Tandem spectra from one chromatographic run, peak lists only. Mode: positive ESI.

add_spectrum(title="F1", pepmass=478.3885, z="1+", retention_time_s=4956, mzs=[123.147, 367.367, 391.420, 405.323, 416.442, 419.319, 420.336, 435.399, 436.467, 437.335, 442.462, 443.345, 460.412, 461.424], intensities=[9.4, 7.3, 22.0, 7.1, 9.0, 26.2, 23.2, 9.6, 9.5, 8.4, 13.1, 11.9, 100.0, 79.4])

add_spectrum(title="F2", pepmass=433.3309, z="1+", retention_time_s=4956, mzs=[98.984, 149.023, 154.121, 208.953, 210.950], intensities=[100.0, 15.9, 4.5, 14.1, 18.7])

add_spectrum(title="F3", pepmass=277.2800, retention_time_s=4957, mzs=[132.138, 146.154, 221.117], intensities=[44.6, 100.0, 4.6])

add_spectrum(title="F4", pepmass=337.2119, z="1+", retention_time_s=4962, mzs=[139.047, 179.125, 209.162, 221.178, 237.219, 240.238, 249.224, 277.269, 279.155, 291.283, 295.185, 301.280, 319.263, 320.287], intensities=[4.9, 13.2, 6.8, 5.3, 9.5, 5.2, 13.6, 54.5, 13.6, 7.0, 19.9, 12.9, 100.0, 18.5])

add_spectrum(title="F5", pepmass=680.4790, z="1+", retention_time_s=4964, mzs=[497.681, 593.176, 595.564, 596.526, 620.522, 621.608, 622.858, 624.614, 638.720, 644.532, 645.591, 662.030, 662.704, 663.727], intensities=[3.9, 6.1, 9.6, 5.4, 24.1, 5.3, 17.0, 24.9, 4.9, 8.7, 10.0, 16.7, 97.8, 100.0])

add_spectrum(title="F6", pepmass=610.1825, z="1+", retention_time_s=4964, mzs=[95.086, 109.101, 149.045, 221.084, 239.095, 281.051, 283.263, 285.010, 299.062, 344.976, 355.070, 400.984, 415.036, 418.995], intensities=[5.9, 4.1, 15.6, 26.4, 12.4, 13.4, 10.7, 25.7, 19.6, 4.0, 100.0, 10.7, 8.5, 6.1])

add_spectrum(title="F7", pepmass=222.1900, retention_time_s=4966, mzs=[105.094, 118.147, 125.018, 162.141, 163.103, 164.078, 166.180, 176.159, 178.195, 180.156, 180.991, 182.142, 204.190, 207.227], intensities=[4.7, 7.8, 7.4, 54.9, 31.9, 15.2, 13.3, 8.1, 8.7, 41.8, 16.1, 14.3, 100.0, 13.5])

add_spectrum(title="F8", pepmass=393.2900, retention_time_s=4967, mzs=[149.058, 150.021, 151.016, 168.052, 262.216, 263.161, 279.286, 280.320, 281.242, 319.302, 333.359, 335.251, 375.410, 376.312], intensities=[45.1, 44.0, 33.4, 12.7, 13.5, 13.4, 17.2, 44.7, 70.8, 11.7, 38.6, 33.9, 100.0, 42.4])

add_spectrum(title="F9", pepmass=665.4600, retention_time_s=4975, mzs=[552.449, 553.504, 605.520, 607.582, 608.589, 609.506, 630.673, 646.983, 647.711, 648.641], intensities=[4.5, 11.7, 5.9, 4.5, 23.6, 100.0, 4.0, 4.3, 17.1, 7.4])

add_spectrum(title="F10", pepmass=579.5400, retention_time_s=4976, mzs=[239.217, 249.312, 267.271, 301.173, 495.455, 503.451, 519.423, 520.444, 521.421, 522.409, 543.447, 561.484, 562.603, 571.175], intensities=[34.1, 9.4, 17.1, 100.0, 8.3, 9.1, 25.9, 9.2, 21.8, 8.5, 11.6, 67.8, 41.8, 17.5])

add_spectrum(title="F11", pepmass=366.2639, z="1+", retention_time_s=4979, mzs=[222.186, 263.086, 278.301, 280.326, 293.343, 306.154, 307.193, 309.273, 320.372, 323.154, 330.380, 331.372, 348.317, 349.419], intensities=[6.3, 6.2, 10.6, 7.0, 7.9, 56.7, 11.9, 20.7, 18.5, 13.1, 6.0, 7.1, 100.0, 96.9])

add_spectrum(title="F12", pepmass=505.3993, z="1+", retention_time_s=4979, mzs=[106.956, 194.784, 214.177, 253.137, 282.759, 285.807, 314.006, 319.222, 320.096, 320.829, 321.724, 479.164], intensities=[88.6, 73.8, 74.4, 100.0, 90.2, 83.5, 92.0, 82.0, 69.6, 84.0, 76.0, 90.2])

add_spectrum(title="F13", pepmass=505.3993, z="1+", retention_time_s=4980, mzs=[285.312, 297.276, 319.318, 342.220, 377.275, 403.434, 445.372, 447.363, 459.418, 462.470, 463.305, 470.468, 487.488, 488.379], intensities=[9.1, 10.5, 7.9, 9.8, 7.7, 7.9, 27.7, 19.8, 8.3, 8.2, 11.0, 8.0, 100.0, 27.1])

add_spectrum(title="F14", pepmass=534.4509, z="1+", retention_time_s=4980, mzs=[185.092, 239.188, 262.173, 295.223, 474.875], intensities=[43.7, 40.6, 49.4, 41.3, 100.0])

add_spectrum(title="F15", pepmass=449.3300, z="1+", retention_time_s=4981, mzs=[141.116, 142.115, 289.158, 290.318, 291.280, 308.196, 309.195, 389.318, 391.360, 414.424, 431.435, 432.342, 433.267, 440.694], intensities=[94.0, 54.7, 64.8, 100.0, 94.0, 17.8, 38.4, 27.2, 31.6, 16.8, 70.3, 42.6, 17.5, 17.0])

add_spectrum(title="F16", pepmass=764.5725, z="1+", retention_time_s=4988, mzs=[465.449, 467.483, 491.438, 493.460, 521.561, 623.609, 634.607, 679.432, 704.647, 706.657, 728.771, 729.910, 746.670, 747.769], intensities=[11.4, 14.3, 12.3, 18.8, 12.2, 41.7, 12.1, 10.1, 28.4, 15.7, 15.5, 10.8, 88.1, 100.0])

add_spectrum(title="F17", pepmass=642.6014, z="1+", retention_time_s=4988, mzs=[92.889, 95.085, 97.101, 111.117, 123.117, 202.883, 234.875, 255.231, 279.131, 284.915, 329.836, 459.267, 467.455, 642.596], intensities=[1.1, 1.2, 1.4, 1.6, 1.3, 1.2, 1.1, 2.3, 1.1, 1.1, 1.1, 1.1, 1.0, 100.0])

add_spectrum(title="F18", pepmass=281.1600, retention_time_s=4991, mzs=[149.054, 150.119, 151.045, 193.221, 205.070, 206.117, 207.104, 221.169, 223.171, 235.259, 239.251, 245.220, 263.251, 264.201], intensities=[6.0, 10.3, 11.1, 3.2, 24.4, 49.7, 100.0, 9.8, 4.4, 5.5, 4.7, 7.1, 46.6, 11.2])

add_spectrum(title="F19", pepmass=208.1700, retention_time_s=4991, mzs=[148.112, 166.086, 166.123, 166.159, 190.158, 208.170], intensities=[0.8, 0.8, 1.2, 0.6, 1.1, 100.0])

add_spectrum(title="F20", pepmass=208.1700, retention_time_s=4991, mzs=[117.861, 120.027, 132.038, 133.160, 150.137, 150.954, 151.968, 165.132, 180.935, 189.041, 190.167, 191.186], intensities=[12.4, 5.9, 6.9, 5.2, 14.0, 7.0, 7.5, 13.2, 9.3, 5.7, 100.0, 60.9])

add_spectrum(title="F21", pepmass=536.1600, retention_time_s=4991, mzs=[149.045, 167.055, 221.084, 223.063, 239.094, 281.051, 299.062, 341.019, 344.977, 359.028, 415.037, 417.857, 476.870, 503.107], intensities=[50.7, 12.3, 12.2, 9.6, 7.0, 75.0, 100.0, 10.1, 12.8, 15.6, 65.6, 16.5, 44.7, 10.9])

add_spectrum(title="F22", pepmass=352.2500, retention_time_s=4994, mzs=[121.088, 123.080, 137.096, 152.071, 164.107, 204.138, 222.147, 232.132, 270.240, 334.200, 334.234], intensities=[87.7, 92.4, 65.9, 71.5, 66.8, 67.5, 74.9, 89.7, 100.0, 95.0, 99.8])

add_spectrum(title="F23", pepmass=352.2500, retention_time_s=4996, mzs=[181.144, 265.284, 267.159, 290.253, 292.218, 293.170, 294.268, 295.219, 308.225, 309.286, 310.272, 316.306, 334.306, 335.258], intensities=[8.7, 13.9, 7.7, 6.3, 48.6, 28.3, 13.1, 6.7, 5.5, 12.3, 14.9, 7.0, 100.0, 74.0])

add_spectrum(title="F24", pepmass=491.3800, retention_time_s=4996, mzs=[95.085, 97.101, 109.101, 111.117, 123.042, 149.134, 175.113, 179.026, 195.098, 197.078, 211.094, 255.121, 417.217, 425.413], intensities=[53.4, 38.9, 100.0, 36.1, 88.1, 43.4, 38.1, 53.6, 44.5, 57.0, 54.2, 43.9, 45.3, 36.3])

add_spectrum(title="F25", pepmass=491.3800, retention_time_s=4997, mzs=[403.239, 406.207, 417.348, 430.519, 431.398, 432.366, 433.328, 435.336, 447.174, 449.378, 455.398, 473.548, 474.467, 482.793], intensities=[10.7, 6.8, 7.5, 5.9, 26.4, 7.1, 22.9, 6.4, 7.2, 4.9, 9.6, 100.0, 24.1, 7.3])

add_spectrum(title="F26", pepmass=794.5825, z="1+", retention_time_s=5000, mzs=[100.021, 120.026, 184.072, 214.129, 223.936, 275.265, 412.341, 457.014, 504.334, 537.571, 548.943, 709.018, 747.923, 794.591], intensities=[38.1, 39.0, 100.0, 45.9, 38.6, 41.6, 46.7, 37.4, 42.2, 43.0, 40.1, 45.4, 43.7, 45.6])

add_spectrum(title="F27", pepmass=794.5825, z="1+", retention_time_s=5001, mzs=[493.727, 495.584, 509.957, 521.574, 523.615, 535.764, 549.638, 653.719, 734.398, 736.783, 750.746, 759.005, 776.821, 777.874], intensities=[12.2, 24.7, 10.4, 33.8, 100.0, 13.0, 31.2, 17.4, 19.7, 17.6, 10.0, 9.0, 76.8, 37.9])

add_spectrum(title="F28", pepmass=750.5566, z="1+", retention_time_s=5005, mzs=[121.102, 168.905, 179.907, 242.197, 245.101, 247.282, 270.805, 277.031, 318.283, 346.862, 433.226, 601.752], intensities=[96.5, 73.9, 70.5, 83.0, 84.6, 72.3, 79.7, 97.1, 96.5, 100.0, 94.2, 85.2])

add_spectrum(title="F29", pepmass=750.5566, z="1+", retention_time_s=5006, mzs=[364.292, 390.382, 479.494, 618.547, 663.616, 665.442, 690.548, 692.602, 704.819, 707.775, 714.784, 732.082, 732.821, 733.827], intensities=[11.9, 15.4, 8.9, 7.5, 23.5, 9.6, 21.5, 13.7, 9.2, 7.9, 8.9, 23.6, 100.0, 37.0])

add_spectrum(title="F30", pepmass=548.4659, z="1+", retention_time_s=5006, mzs=[95.085, 109.101, 121.954, 159.197, 183.074, 185.009, 254.799, 283.108, 305.133, 346.428], intensities=[66.3, 100.0, 61.6, 57.9, 59.6, 70.4, 61.1, 60.2, 63.6, 61.2])

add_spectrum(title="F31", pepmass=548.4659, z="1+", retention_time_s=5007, mzs=[447.492, 461.350, 463.393, 471.436, 474.308, 475.460, 488.372, 489.184, 490.316, 505.439, 512.476, 513.487, 530.539, 531.475], intensities=[8.9, 21.0, 8.1, 7.7, 6.6, 11.9, 13.1, 16.7, 23.1, 7.0, 10.3, 10.2, 89.7, 100.0])

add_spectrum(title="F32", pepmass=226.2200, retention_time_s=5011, mzs=[94.073, 138.131, 166.170, 169.211, 180.227, 181.129, 184.181, 185.090, 192.168, 208.190, 209.134], intensities=[21.2, 14.8, 100.0, 7.9, 9.8, 7.5, 14.8, 12.6, 3.6, 63.3, 25.2])

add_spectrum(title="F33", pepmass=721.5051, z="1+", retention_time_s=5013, mzs=[531.324, 551.598, 595.576, 607.000, 636.264, 647.495, 661.481, 662.502, 663.543, 664.556, 685.625, 702.879, 703.703, 704.680], intensities=[10.4, 12.3, 27.1, 12.2, 11.2, 10.5, 54.5, 10.9, 32.8, 9.3, 11.7, 43.7, 100.0, 66.7])

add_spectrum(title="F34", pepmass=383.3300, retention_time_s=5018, mzs=[163.171, 247.285, 295.321, 301.257, 309.323, 322.371, 323.213, 325.266, 327.125, 328.135, 341.334, 347.415, 365.328, 366.317], intensities=[12.0, 31.0, 10.3, 23.8, 8.1, 17.4, 48.1, 10.1, 52.7, 9.5, 7.5, 7.1, 100.0, 28.8])

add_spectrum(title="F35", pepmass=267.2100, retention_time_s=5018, mzs=[98.984, 123.080, 169.086, 193.170, 224.979, 249.198, 267.207], intensities=[1.1, 1.6, 3.5, 34.2, 11.3, 1.3, 100.0])

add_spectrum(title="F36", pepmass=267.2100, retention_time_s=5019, mzs=[123.054, 153.148, 155.144, 169.051, 193.190, 207.174, 209.113, 211.156, 221.270, 225.096, 239.108, 249.197, 250.220], intensities=[8.5, 4.8, 4.8, 19.5, 100.0, 21.2, 10.5, 9.9, 3.4, 5.6, 3.6, 56.9, 11.6])

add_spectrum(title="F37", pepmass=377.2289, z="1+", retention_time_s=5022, mzs=[215.124, 289.294, 317.223, 318.316, 319.180, 321.232, 327.345, 331.168, 333.265, 341.375, 345.262, 359.305, 360.323, 361.293], intensities=[6.4, 10.1, 40.9, 12.5, 31.5, 8.4, 9.9, 8.8, 10.1, 12.4, 23.4, 100.0, 26.2, 7.3])

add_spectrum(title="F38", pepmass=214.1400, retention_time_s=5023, mzs=[114.137, 123.135, 139.095, 154.107, 155.176, 158.043, 168.216, 172.157, 179.196, 196.177, 197.173], intensities=[3.5, 7.0, 19.2, 8.5, 4.3, 25.1, 6.1, 10.5, 7.6, 49.8, 100.0])

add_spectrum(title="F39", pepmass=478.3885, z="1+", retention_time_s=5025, mzs=[391.343, 417.416, 418.354, 419.214, 420.321, 421.297, 432.441, 433.521, 442.427, 443.274, 459.671, 460.477, 461.361, 462.224], intensities=[16.0, 8.5, 27.6, 20.8, 23.6, 16.3, 8.1, 9.2, 10.0, 18.7, 13.9, 100.0, 83.3, 9.5])

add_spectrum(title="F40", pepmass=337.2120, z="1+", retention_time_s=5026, mzs=[123.107, 179.159, 205.097, 236.956, 255.151, 275.261, 277.215, 278.211, 281.167, 291.245, 294.356, 301.351, 319.331, 320.365], intensities=[5.0, 11.2, 6.0, 12.8, 5.4, 8.3, 79.1, 6.9, 6.0, 10.3, 8.6, 11.7, 100.0, 30.0])

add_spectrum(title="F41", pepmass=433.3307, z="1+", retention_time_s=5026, mzs=[98.984, 149.023, 154.120, 208.953, 210.950], intensities=[100.0, 13.7, 4.2, 12.2, 16.5])

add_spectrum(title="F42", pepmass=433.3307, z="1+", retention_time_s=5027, mzs=[85.074, 127.171, 141.145, 149.090, 154.164, 275.111, 289.164, 293.276, 307.176, 320.943, 322.960, 373.133, 415.362, 416.379], intensities=[35.6, 55.2, 74.2, 20.5, 12.3, 95.2, 100.0, 27.0, 20.9, 74.6, 52.8, 12.1, 58.8, 28.4])

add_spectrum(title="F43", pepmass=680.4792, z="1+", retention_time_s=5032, mzs=[568.396, 593.657, 595.414, 607.613, 620.256, 621.379, 622.579, 623.519, 624.451, 636.520, 645.561, 662.020, 662.677, 663.676], intensities=[4.2, 6.8, 8.6, 4.2, 16.1, 7.8, 9.7, 9.8, 20.1, 4.2, 10.8, 18.8, 100.0, 91.2])

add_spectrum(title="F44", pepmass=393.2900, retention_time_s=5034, mzs=[113.154, 114.155, 149.026, 149.988, 151.056, 239.219, 279.186, 280.193, 281.199, 333.203, 335.286, 358.234, 375.308, 376.339], intensities=[33.7, 15.2, 48.0, 48.6, 31.3, 15.0, 15.7, 60.7, 68.1, 33.4, 24.7, 17.4, 100.0, 36.5])

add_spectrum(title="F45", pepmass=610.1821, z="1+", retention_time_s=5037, mzs=[95.086, 149.045, 167.055, 221.084, 239.095, 281.051, 283.263, 285.010, 299.062, 344.976, 355.070, 400.985, 415.037, 418.995], intensities=[5.9, 15.6, 3.7, 27.0, 12.5, 12.9, 11.1, 25.4, 18.5, 4.3, 100.0, 10.2, 9.3, 5.7])

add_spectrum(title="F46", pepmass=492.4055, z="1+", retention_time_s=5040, mzs=[295.307, 405.394, 408.415, 419.263, 431.452, 433.301, 434.245, 435.382, 437.329, 447.495, 448.464, 457.364, 475.427, 476.395], intensities=[5.9, 7.6, 6.2, 11.7, 4.8, 23.0, 11.0, 20.6, 5.4, 8.0, 14.1, 11.6, 100.0, 30.3])

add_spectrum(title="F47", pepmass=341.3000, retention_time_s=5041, mzs=[97.132, 183.142, 209.144, 253.235, 267.256, 281.225, 282.162, 283.149, 285.270, 295.348, 299.278, 305.271, 323.237, 324.203], intensities=[11.6, 21.7, 26.9, 17.1, 38.3, 100.0, 15.5, 25.7, 41.3, 15.4, 29.1, 26.2, 96.1, 44.6])

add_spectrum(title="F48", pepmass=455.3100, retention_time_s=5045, mzs=[267.224, 307.252, 329.269, 341.186, 367.254, 371.281, 381.176, 395.291, 397.199, 399.205, 413.257, 419.393, 437.314, 438.360], intensities=[9.4, 9.0, 10.0, 9.4, 12.7, 17.6, 12.6, 39.6, 33.2, 10.7, 9.1, 9.4, 100.0, 35.7])

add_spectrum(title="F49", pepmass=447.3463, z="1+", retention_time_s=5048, mzs=[85.089, 99.126, 141.121, 148.998, 289.129, 307.227], intensities=[19.4, 14.6, 70.2, 5.0, 100.0, 33.1])

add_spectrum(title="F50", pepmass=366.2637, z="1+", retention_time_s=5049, mzs=[238.258, 250.125, 265.296, 266.208, 278.293, 279.239, 306.144, 309.323, 321.344, 330.218, 331.342, 340.141, 348.392, 349.356], intensities=[10.0, 10.7, 15.6, 9.3, 13.0, 18.0, 38.9, 34.1, 11.4, 10.3, 23.9, 9.1, 100.0, 57.6])

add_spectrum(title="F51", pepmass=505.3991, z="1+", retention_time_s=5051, mzs=[305.181, 343.320, 420.455, 421.401, 431.410, 445.258, 447.368, 469.474, 470.419, 477.273, 487.472, 488.407, 489.315, 497.368], intensities=[5.5, 8.3, 5.7, 5.3, 6.6, 29.4, 10.1, 21.1, 10.4, 8.0, 100.0, 24.1, 5.4, 16.8])

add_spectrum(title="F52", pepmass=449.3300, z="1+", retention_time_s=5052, mzs=[85.122, 141.108, 142.110, 143.188, 289.210, 290.223, 291.231, 308.304, 309.366, 361.439, 389.260, 391.293, 431.506, 432.377], intensities=[28.7, 63.1, 64.8, 17.1, 49.3, 87.8, 83.6, 21.2, 24.5, 13.5, 26.4, 14.4, 100.0, 22.1])

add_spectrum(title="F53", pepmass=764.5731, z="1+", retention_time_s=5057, mzs=[102.128, 146.159, 170.204, 213.802, 283.259, 370.702, 378.348, 434.034, 491.725, 597.176, 632.935, 633.409, 704.311, 746.773], intensities=[100.0, 5.7, 7.0, 5.4, 5.7, 5.9, 5.6, 5.8, 6.4, 6.5, 5.8, 5.5, 5.6, 8.6])

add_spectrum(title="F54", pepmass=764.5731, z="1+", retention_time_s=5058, mzs=[430.384, 493.525, 575.813, 623.715, 679.543, 690.651, 704.596, 706.545, 720.478, 728.676, 730.022, 746.272, 746.979, 747.826], intensities=[8.3, 10.3, 13.3, 26.6, 11.1, 13.9, 26.0, 19.5, 8.4, 10.3, 16.1, 51.5, 100.0, 62.8])

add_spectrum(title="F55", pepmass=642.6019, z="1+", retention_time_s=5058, mzs=[95.085, 101.060, 109.101, 118.959, 133.087, 177.945, 212.200, 255.231, 428.789, 515.736, 546.697, 582.434, 584.754, 642.595], intensities=[1.8, 1.3, 1.9, 1.1, 1.3, 1.3, 1.2, 2.6, 1.1, 1.5, 1.3, 1.3, 1.3, 100.0])

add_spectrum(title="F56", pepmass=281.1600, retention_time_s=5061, mzs=[149.042, 150.039, 151.029, 205.100, 206.118, 207.076, 221.196, 235.239, 239.236, 245.291, 263.194, 264.150], intensities=[5.7, 10.5, 10.4, 22.3, 45.6, 100.0, 8.7, 5.3, 5.3, 7.1, 42.7, 12.0])

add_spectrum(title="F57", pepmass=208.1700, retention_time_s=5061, mzs=[148.112, 166.086, 166.122, 166.158, 190.159, 208.169], intensities=[0.5, 0.6, 1.1, 0.6, 0.9, 100.0])

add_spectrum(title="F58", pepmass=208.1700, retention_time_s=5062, mzs=[116.099, 138.171, 149.128, 151.177, 162.135, 180.090, 190.193, 191.184], intensities=[36.6, 13.1, 6.0, 9.3, 21.3, 63.2, 61.8, 100.0])

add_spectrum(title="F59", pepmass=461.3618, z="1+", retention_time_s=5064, mzs=[123.042, 137.058, 149.023, 181.083, 195.099, 255.121, 269.135, 387.165], intensities=[5.2, 4.5, 100.0, 5.2, 5.6, 10.4, 5.9, 3.2])

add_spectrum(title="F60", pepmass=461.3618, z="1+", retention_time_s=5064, mzs=[83.117, 141.102, 148.969, 155.128, 255.230, 289.085, 303.227, 307.227, 321.201, 387.356, 401.311, 403.291, 443.395, 444.367], intensities=[7.5, 64.0, 8.7, 58.9, 7.1, 100.0, 80.8, 37.7, 32.8, 7.4, 9.3, 8.4, 29.5, 7.1])

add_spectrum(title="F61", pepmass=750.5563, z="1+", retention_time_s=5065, mzs=[95.880, 154.192, 211.958, 318.854, 408.147, 413.231, 439.186, 466.550, 680.564], intensities=[81.4, 92.4, 83.4, 85.8, 100.0, 82.7, 98.2, 86.9, 76.7])

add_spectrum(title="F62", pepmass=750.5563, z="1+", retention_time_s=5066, mzs=[364.318, 390.392, 479.868, 493.588, 663.538, 665.418, 690.483, 692.640, 707.917, 715.696, 732.140, 732.753, 733.762, 741.742], intensities=[9.1, 10.5, 11.9, 8.2, 28.6, 12.0, 33.5, 26.1, 10.0, 13.3, 33.8, 100.0, 74.5, 12.4])

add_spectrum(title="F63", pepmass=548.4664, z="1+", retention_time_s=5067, mzs=[305.203, 461.471, 463.275, 475.506, 488.349, 489.401, 490.358, 491.282, 505.550, 507.573, 512.614, 513.619, 530.479, 531.534], intensities=[9.8, 14.3, 14.6, 16.9, 19.4, 25.0, 23.5, 12.4, 13.6, 10.4, 11.8, 16.7, 97.9, 100.0])

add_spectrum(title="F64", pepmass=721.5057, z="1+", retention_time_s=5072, mzs=[585.365, 591.629, 595.467, 647.705, 660.832, 661.669, 662.619, 663.635, 685.700, 686.654, 702.923, 703.775, 704.759, 705.697], intensities=[7.8, 9.0, 23.3, 7.2, 9.0, 38.5, 7.9, 19.5, 15.2, 8.3, 22.6, 100.0, 30.8, 7.5])

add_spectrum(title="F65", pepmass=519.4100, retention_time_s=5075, mzs=[255.193, 281.208, 313.308, 349.294, 387.332, 431.279, 445.293, 459.420, 460.324, 461.330, 477.460, 483.506, 501.469, 502.367], intensities=[10.3, 7.0, 7.9, 9.6, 8.5, 7.2, 14.6, 20.9, 7.4, 25.9, 8.3, 11.1, 100.0, 24.4])

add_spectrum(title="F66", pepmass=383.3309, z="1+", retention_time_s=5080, mzs=[163.154, 247.283, 295.264, 301.216, 322.287, 323.230, 324.172, 325.199, 327.100, 328.176, 337.107, 347.288, 365.314, 366.352], intensities=[12.8, 22.8, 11.1, 18.3, 13.9, 40.2, 12.8, 17.0, 50.5, 14.5, 9.3, 9.3, 100.0, 29.4])

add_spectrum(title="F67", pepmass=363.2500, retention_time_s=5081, mzs=[99.139, 149.089, 247.228, 265.254, 275.206, 303.153, 304.184, 305.220, 306.171, 307.218, 319.381, 345.372, 346.314, 347.211], intensities=[71.5, 32.8, 100.0, 30.3, 6.4, 30.2, 10.7, 19.3, 7.2, 14.5, 13.4, 66.3, 29.5, 7.7])

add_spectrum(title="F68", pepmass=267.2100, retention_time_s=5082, mzs=[123.080, 169.086, 193.170, 224.979, 249.197, 267.207], intensities=[2.8, 4.1, 79.7, 19.8, 3.3, 100.0])

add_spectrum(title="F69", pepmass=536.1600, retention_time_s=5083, mzs=[149.045, 167.055, 221.084, 223.063, 281.051, 299.062, 341.018, 344.976, 359.028, 415.037, 417.857, 476.870, 477.875, 503.109], intensities=[51.2, 12.1, 11.3, 12.3, 76.2, 100.0, 10.7, 13.4, 12.8, 67.9, 17.7, 40.8, 6.7, 11.4])

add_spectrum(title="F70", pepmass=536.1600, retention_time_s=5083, mzs=[281.132, 478.350, 503.200, 517.757, 519.192], intensities=[18.3, 3.7, 28.5, 6.9, 100.0])

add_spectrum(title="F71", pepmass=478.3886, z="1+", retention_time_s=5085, mzs=[357.313, 391.265, 393.267, 415.214, 418.182, 419.363, 420.356, 421.318, 433.320, 442.305, 443.300, 460.388, 461.444, 462.342], intensities=[8.1, 18.0, 8.3, 10.3, 32.6, 34.7, 17.8, 11.5, 8.4, 8.5, 16.4, 100.0, 94.1, 10.8])

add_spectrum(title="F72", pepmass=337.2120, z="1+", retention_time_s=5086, mzs=[95.086, 109.101, 113.061, 123.080, 138.001, 161.998, 166.211, 179.027, 207.202, 221.119, 249.145, 277.137, 277.177, 319.200], intensities=[50.2, 85.8, 43.1, 67.8, 64.7, 51.7, 36.1, 60.4, 36.2, 48.3, 100.0, 41.1, 71.3, 51.7])

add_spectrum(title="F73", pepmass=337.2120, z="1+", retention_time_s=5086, mzs=[123.096, 179.199, 221.098, 239.207, 249.174, 277.239, 279.120, 291.216, 293.243, 295.202, 301.196, 309.363, 319.279, 320.308], intensities=[6.8, 12.4, 7.3, 5.8, 18.2, 71.8, 13.8, 9.4, 7.2, 26.4, 9.6, 6.9, 100.0, 16.0])

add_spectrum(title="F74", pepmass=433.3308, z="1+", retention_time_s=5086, mzs=[98.984, 149.023, 154.120, 208.953, 210.950], intensities=[100.0, 15.6, 4.1, 12.8, 15.9])

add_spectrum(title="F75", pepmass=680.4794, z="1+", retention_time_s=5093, mzs=[568.596, 593.548, 595.349, 606.584, 608.535, 620.455, 621.365, 622.555, 623.543, 624.608, 636.549, 644.858, 662.591, 663.645], intensities=[3.9, 6.6, 6.1, 4.8, 5.4, 11.6, 4.5, 10.9, 6.2, 20.3, 4.6, 6.0, 100.0, 79.1])

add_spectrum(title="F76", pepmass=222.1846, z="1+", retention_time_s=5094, mzs=[71.093, 138.871, 161.158, 163.120, 164.165, 179.181, 181.178, 182.089, 186.091, 194.206, 205.225, 207.190, 212.265, 213.855], intensities=[10.0, 14.2, 11.0, 68.3, 64.2, 23.8, 75.3, 10.3, 11.8, 20.1, 100.0, 38.8, 14.5, 15.1])

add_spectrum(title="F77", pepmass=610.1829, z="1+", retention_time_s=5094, mzs=[95.086, 149.045, 221.084, 239.094, 266.999, 281.051, 283.263, 285.010, 299.061, 344.977, 355.070, 400.985, 415.037, 418.995], intensities=[7.1, 16.7, 25.0, 13.8, 4.3, 12.5, 12.7, 25.1, 18.9, 4.2, 100.0, 11.1, 9.9, 6.4])

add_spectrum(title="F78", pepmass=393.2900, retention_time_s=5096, mzs=[149.019, 149.986, 151.135, 169.096, 263.252, 279.181, 280.211, 281.189, 333.317, 335.208, 349.316, 357.391, 375.361, 376.287], intensities=[40.2, 51.2, 26.5, 11.9, 16.2, 14.5, 53.6, 59.7, 32.3, 30.3, 11.7, 10.9, 100.0, 37.0])

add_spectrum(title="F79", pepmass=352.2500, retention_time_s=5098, mzs=[164.187, 222.164, 267.170, 292.198, 293.280, 294.292, 295.272, 306.201, 307.176, 308.298, 309.262, 317.368, 334.356, 335.394], intensities=[7.0, 7.0, 6.7, 41.5, 28.0, 21.4, 16.7, 6.5, 6.4, 7.2, 7.1, 13.6, 100.0, 60.4])

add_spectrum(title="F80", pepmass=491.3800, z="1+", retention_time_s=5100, mzs=[270.257, 329.364, 403.401, 417.377, 431.250, 432.370, 433.326, 435.304, 445.210, 449.208, 455.449, 473.465, 474.488, 483.241], intensities=[5.6, 5.4, 14.1, 6.4, 27.4, 5.2, 18.7, 5.1, 5.8, 7.0, 17.4, 100.0, 27.2, 9.4])

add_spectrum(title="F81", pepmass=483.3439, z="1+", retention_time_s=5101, mzs=[227.094, 301.181, 343.325, 395.318, 398.257, 409.320, 423.273, 424.300, 425.209, 437.389, 447.448, 465.426, 466.457, 474.841], intensities=[17.7, 6.9, 8.0, 10.4, 10.4, 8.4, 39.8, 8.9, 18.9, 13.2, 10.9, 100.0, 52.2, 13.3])

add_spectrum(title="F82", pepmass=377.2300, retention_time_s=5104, mzs=[195.146, 247.180, 261.273, 265.257, 289.249, 317.334, 318.271, 319.209, 327.236, 341.284, 342.319, 345.310, 359.363, 360.285], intensities=[10.8, 10.1, 8.2, 6.9, 12.4, 39.5, 8.7, 24.7, 12.6, 14.2, 7.1, 28.5, 100.0, 22.5])

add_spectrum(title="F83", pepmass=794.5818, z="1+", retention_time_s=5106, mzs=[126.929, 170.849, 184.073, 311.341, 366.437, 415.013, 415.773, 418.771, 462.147, 469.284, 469.815, 544.609, 671.184], intensities=[46.5, 45.5, 100.0, 46.5, 38.8, 42.3, 41.4, 48.3, 48.3, 50.3, 39.0, 54.1, 40.6])

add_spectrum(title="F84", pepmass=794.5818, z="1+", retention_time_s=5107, mzs=[493.492, 495.355, 509.566, 521.611, 523.589, 549.510, 551.759, 607.644, 653.598, 709.488, 734.737, 736.665, 776.732, 777.754], intensities=[20.9, 32.6, 12.6, 35.5, 94.9, 37.1, 17.9, 11.3, 31.4, 14.3, 54.4, 17.4, 100.0, 61.3])

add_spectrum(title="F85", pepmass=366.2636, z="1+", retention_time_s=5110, mzs=[251.198, 265.308, 279.243, 281.266, 306.252, 307.193, 308.220, 309.118, 310.355, 320.368, 323.271, 330.304, 348.378, 349.284], intensities=[11.9, 11.1, 17.8, 14.1, 59.3, 21.8, 19.1, 33.3, 12.0, 15.7, 11.8, 15.8, 100.0, 86.7])

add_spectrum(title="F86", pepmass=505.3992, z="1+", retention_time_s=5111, mzs=[345.284, 351.393, 409.402, 417.386, 443.488, 445.444, 447.310, 461.421, 463.518, 469.508, 477.778, 486.987, 488.483, 497.057], intensities=[28.6, 27.6, 31.7, 43.1, 35.1, 84.7, 100.0, 23.7, 34.3, 56.5, 23.1, 45.4, 79.3, 50.7])

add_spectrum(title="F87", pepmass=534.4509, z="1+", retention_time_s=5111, mzs=[94.012, 106.913, 156.840, 163.001, 288.726, 474.872], intensities=[48.3, 45.4, 49.0, 44.4, 48.0, 100.0])

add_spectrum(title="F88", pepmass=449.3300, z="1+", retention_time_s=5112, mzs=[99.111, 141.107, 289.353, 290.193, 291.172, 308.296, 309.243, 361.387, 389.382, 390.435, 391.252, 413.392, 431.401, 432.467], intensities=[16.4, 82.6, 20.8, 75.0, 93.2, 22.3, 47.7, 11.4, 16.3, 14.4, 21.9, 11.7, 100.0, 32.2])

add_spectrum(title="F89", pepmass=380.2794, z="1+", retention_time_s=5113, mzs=[223.940, 293.177, 295.269, 320.165, 321.187, 322.244, 323.217, 334.232, 336.302, 338.251, 344.263, 345.419, 362.308, 363.285], intensities=[8.0, 10.7, 11.0, 24.9, 50.3, 19.9, 7.5, 7.2, 10.3, 11.6, 14.7, 17.6, 100.0, 66.8])

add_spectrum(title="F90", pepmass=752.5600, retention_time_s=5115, mzs=[364.315, 392.419, 453.482, 479.507, 608.703, 692.483, 693.301, 694.683, 710.341, 717.158, 718.521, 734.065, 734.772, 735.785], intensities=[12.4, 26.6, 9.1, 11.0, 11.0, 21.2, 9.3, 14.7, 11.1, 9.5, 9.5, 17.0, 100.0, 84.4])

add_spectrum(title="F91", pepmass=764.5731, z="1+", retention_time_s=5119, mzs=[465.559, 493.502, 521.585, 623.616, 663.679, 679.379, 704.659, 706.547, 720.489, 728.628, 729.777, 746.752, 747.743, 755.745], intensities=[11.7, 21.4, 13.8, 31.3, 9.1, 19.2, 30.0, 13.6, 9.9, 13.7, 9.3, 100.0, 92.0, 8.7])

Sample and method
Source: Mus musculus; MERS coronavirus
Mass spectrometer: LTQ Orbitrap Velos
Run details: strain: C57BL/6J-hDPP4; dose: 5x10^4 pfu; treatment: icMERS-CoV MA1 infection, 5x10^4 pfu; material: lung; method: lipidomics LC-MS/MS positive mode, LTQ Orbitrap Velos, HSS T3; time: day 7
Title: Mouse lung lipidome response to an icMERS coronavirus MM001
